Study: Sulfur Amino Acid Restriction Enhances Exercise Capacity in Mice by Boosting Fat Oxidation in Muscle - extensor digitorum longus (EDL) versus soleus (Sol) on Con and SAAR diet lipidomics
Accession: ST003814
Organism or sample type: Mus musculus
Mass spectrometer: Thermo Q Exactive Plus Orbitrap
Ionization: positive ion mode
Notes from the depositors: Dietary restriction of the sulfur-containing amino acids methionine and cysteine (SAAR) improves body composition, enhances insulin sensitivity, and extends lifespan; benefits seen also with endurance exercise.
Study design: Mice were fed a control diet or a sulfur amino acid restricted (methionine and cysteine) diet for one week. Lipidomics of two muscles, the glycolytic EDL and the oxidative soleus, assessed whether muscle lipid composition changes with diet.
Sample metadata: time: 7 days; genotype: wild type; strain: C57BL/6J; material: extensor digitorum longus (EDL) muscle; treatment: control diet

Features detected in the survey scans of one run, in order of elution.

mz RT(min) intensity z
844.547 12.04 4.5e5 1
467.349 12.04 4.1e5 -
445.329 12.04 4.1e5 -
526.316 12.04 4.0e5 1
820.548 12.04 4.0e5 -
796.547 12.04 4.0e5 -
451.339 12.04 3.6e5 -
481.365 12.04 3.4e5 -
381.167 12.04 3.2e5 -
506.361 12.04 3.1e5 -
428.313 12.04 3.1e5 -
841.578 12.04 2.7e5 -
336.287 12.04 2.6e5 -
717.553 12.04 2.6e5 -
389.341 12.04 2.5e5 -
423.346 12.04 2.5e5 -
531.272 12.04 2.4e5 -
377.215 12.04 2.3e5 -
423.214 12.06 1.7e6 1
478.316 12.06 1.4e6 1
421.328 12.06 1.1e6 1
463.355 12.06 1.1e6 1
483.272 12.06 1.1e6 1
822.564 12.06 1.0e6 1
850.251 12.06 9.8e5 1
707.606 12.06 9.6e5 1
726.507 12.06 9.5e5 1
842.591 12.06 9.2e5 1
748.489 12.06 8.7e5 1
465.370 12.06 8.4e5 1
363.156 12.06 8.3e5 1
407.313 12.06 7.3e5 1
864.574 12.06 7.2e5 1
363.286 12.06 6.5e5 -
739.575 12.06 6.4e5 1
955.591 12.06 5.9e5 1
439.356 12.06 5.5e5 1
332.292 12.06 5.3e5 -
568.530 12.06 5.2e5 1
321.240 12.06 5.1e5 -
467.205 12.06 4.9e5 -
800.580 12.06 4.8e5 1
460.363 12.06 4.8e5 -
266.172 12.06 4.7e5 -
471.214 12.06 4.7e5 1
343.299 12.06 4.6e5 -
259.169 12.06 4.6e5 -
451.354 12.06 4.6e5 -
751.632 12.06 4.5e5 1
427.357 12.06 4.2e5 -
417.372 12.06 4.2e5 1
433.292 12.06 4.1e5 -
798.564 12.06 4.0e5 1
822.187 12.06 3.9e5 1
479.349 12.06 3.9e5 -
397.307 12.06 3.9e5 -
904.510 12.06 3.8e5 1
435.344 12.06 3.7e5 -
463.136 12.06 3.7e5 -
293.208 12.06 3.4e5 -
399.347 12.06 3.4e5 -
358.308 12.06 3.4e5 -
553.390 12.06 3.4e5 -
721.585 12.06 3.4e5 1
587.501 12.06 3.2e5 -
304.261 12.06 3.2e5 -
449.338 12.06 3.2e5 -
487.376 12.06 3.1e5 -
739.595 12.06 3.0e5 1
477.334 12.06 3.0e5 -
423.178 12.06 3.0e5 -
339.326 12.06 3.0e5 -
437.339 12.06 2.9e5 -
605.512 12.06 2.8e5 -
573.485 12.06 2.8e5 -
379.296 12.06 2.6e5 -
465.319 12.06 2.6e5 -
405.334 12.06 2.6e5 -
419.243 12.06 2.6e5 -
403.356 12.06 2.5e5 -
517.256 12.06 2.5e5 -
461.339 12.06 2.4e5 -
467.386 12.06 2.3e5 -
447.323 12.06 2.3e5 -
589.517 12.06 2.3e5 -
585.241 12.08 1.5e6 1
466.259 12.08 7.3e5 1
465.467 12.08 6.3e5 1
590.196 12.08 5.6e5 -
385.245 12.08 5.4e5 -
482.493 12.08 4.9e5 1
848.580 12.08 4.9e5 1
377.302 12.08 4.9e5 -
345.315 12.08 4.7e5 1
433.365 12.08 4.0e5 -
674.288 12.08 3.2e5 -
691.315 12.08 2.7e5 -
533.885 12.08 2.5e5 -
593.906 12.08 2.4e5 -
487.448 12.08 2.3e5 -
416.373 12.08 2.3e5 -
386.272 12.08 2.2e5 -
824.544 12.11 1.4e6 1
752.523 12.11 9.3e5 1
499.094 12.11 9.1e5 1
846.526 12.11 7.5e5 1
697.526 12.11 6.7e5 -
774.505 12.11 6.2e5 1
447.382 12.11 6.0e5 1
836.541 12.11 4.9e5 1
678.299 12.11 4.1e5 -
361.346 12.11 3.5e5 -
593.942 12.11 3.4e5 -
251.164 12.11 3.1e5 -
868.510 12.11 3.1e5 -
341.305 12.11 3.0e5 -
428.373 12.11 2.7e5 -
355.321 12.11 2.7e5 -
521.076 12.11 2.4e5 -
675.544 12.13 1.1e6 1
814.559 12.13 9.6e5 1
329.243 12.13 7.0e5 1
541.387 12.13 3.7e5 -
570.546 12.13 3.6e5 1
326.342 12.13 3.1e5 -
425.377 12.13 2.3e5 -
529.459 12.13 2.3e5 -
501.394 12.13 2.2e5 -
863.555 12.13 2.2e5 -
365.302 12.15 6.4e5 1
830.494 12.15 2.4e5 -
449.435 12.18 5.7e5 1
466.462 12.18 3.6e5 -
367.155 12.18 2.5e5 -
463.487 12.18 2.2e5 -
802.738 12.20 1.1e6 -
783.672 12.20 8.0e5 1
736.729 12.20 4.5e5 1
716.229 12.20 4.2e5 1
660.610 12.20 3.7e5 -
605.300 12.20 3.6e5 -
371.315 12.20 3.3e5 -
623.386 12.20 3.2e5 1
676.303 12.20 3.1e5 -
761.678 12.20 3.1e5 -
494.493 12.20 2.5e5 -
808.512 12.22 7.6e5 1
724.729 12.22 5.7e5 1
754.739 12.22 5.2e5 1
710.713 12.22 3.9e5 1
705.553 12.22 3.0e5 -
496.414 12.22 2.2e5 -
861.748 12.22 2.2e5 -
608.465 12.24 7.7e5 1
902.576 12.24 5.3e5 1
488.394 12.24 5.0e5 -
486.357 12.24 3.4e5 -
353.305 12.24 2.8e5 -
458.384 12.24 2.8e5 -
764.543 12.27 8.5e5 1
575.503 12.27 5.1e5 1
354.373 12.27 3.2e5 -
747.517 12.27 3.0e5 -
700.489 12.29 1.2e6 1
806.533 12.29 5.5e5 1
547.508 12.29 2.9e5 -
730.681 12.32 2.2e6 1
702.648 12.32 1.4e6 1
715.645 12.32 1.3e6 1
639.581 12.32 9.4e5 -
414.411 12.32 8.1e5 1
758.713 12.32 7.2e5 1
790.703 12.32 6.2e5 1
800.522 12.32 6.0e5 1
461.399 12.32 6.0e5 1
802.703 12.32 4.2e5 1
816.718 12.32 3.7e5 1
540.478 12.32 3.1e5 -
465.377 12.32 3.1e5 -
910.544 12.32 2.8e5 -
514.462 12.32 2.8e5 -
809.543 12.32 2.6e5 -
750.504 12.34 8.7e5 1
465.478 12.34 6.5e5 1
674.619 12.34 5.9e5 1
518.420 12.34 4.6e5 1
847.732 12.34 3.5e5 1
439.462 12.34 3.5e5 -
739.645 12.34 3.0e5 1
732.661 12.34 2.9e5 1
576.571 12.34 2.7e5 -
828.514 12.34 2.4e5 1
399.362 12.34 2.2e5 -
441.372 12.36 1.8e6 1
477.467 12.36 1.6e6 1
640.586 12.36 6.9e5 1
531.475 12.36 5.3e5 1
528.477 12.36 4.7e5 1
393.336 12.36 4.5e5 1
453.477 12.36 3.7e5 -
